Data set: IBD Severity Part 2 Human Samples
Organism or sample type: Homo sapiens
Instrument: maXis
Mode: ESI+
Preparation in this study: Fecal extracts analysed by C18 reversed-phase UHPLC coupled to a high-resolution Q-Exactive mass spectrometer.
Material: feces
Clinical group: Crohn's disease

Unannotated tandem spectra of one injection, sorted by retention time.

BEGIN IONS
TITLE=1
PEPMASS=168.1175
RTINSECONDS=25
68.049 6
83.061 11
84.960 18
95.061 100
96.064 9
END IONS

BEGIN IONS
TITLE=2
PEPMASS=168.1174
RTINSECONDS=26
67.043 4
68.050 13
83.060 6
84.960 12
95.061 100
96.065 7
END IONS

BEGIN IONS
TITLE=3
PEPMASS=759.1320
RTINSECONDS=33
121.065 31
138.092 23
139.094 5
622.028 100
623.031 18
END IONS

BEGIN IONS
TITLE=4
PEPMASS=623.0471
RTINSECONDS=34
331.956 7
393.972 14
413.978 12
415.974 18
455.989 15
475.995 19
477.991 46
540.005 100
541.009 13
558.017 28
END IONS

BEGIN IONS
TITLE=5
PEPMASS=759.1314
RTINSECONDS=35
121.065 39
122.068 4
138.091 21
622.029 100
623.033 13
END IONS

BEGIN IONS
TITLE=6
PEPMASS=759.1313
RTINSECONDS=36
121.065 40
138.091 22
622.029 100
623.032 17
END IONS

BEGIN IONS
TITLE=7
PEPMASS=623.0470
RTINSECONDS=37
331.953 7
393.972 16
413.977 11
415.973 11
455.987 18
475.995 18
477.989 32
540.007 100
541.009 10
558.018 29
END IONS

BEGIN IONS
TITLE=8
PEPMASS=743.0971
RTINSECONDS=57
122.058 11
644.012 100
645.014 14
705.983 5
END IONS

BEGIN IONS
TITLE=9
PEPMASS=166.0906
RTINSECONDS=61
77.039 25
79.054 6
84.960 9
91.055 27
93.070 6
95.048 7
103.054 100
104.058 10
105.045 8
120.081 32
END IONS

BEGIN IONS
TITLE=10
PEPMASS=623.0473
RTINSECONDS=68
351.961 9
393.972 20
413.979 10
415.975 13
455.989 18
475.995 23
477.989 36
540.007 100
541.010 14
558.015 40
END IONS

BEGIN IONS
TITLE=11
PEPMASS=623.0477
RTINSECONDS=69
331.952 10
393.970 17
413.978 11
415.977 11
455.989 14
475.996 17
477.988 45
540.006 100
541.006 14
558.017 31
END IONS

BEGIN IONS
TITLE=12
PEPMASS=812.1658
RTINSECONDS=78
148.077 18
160.076 65
161.079 4
191.118 100
192.122 16
226.953 4
644.006 6
END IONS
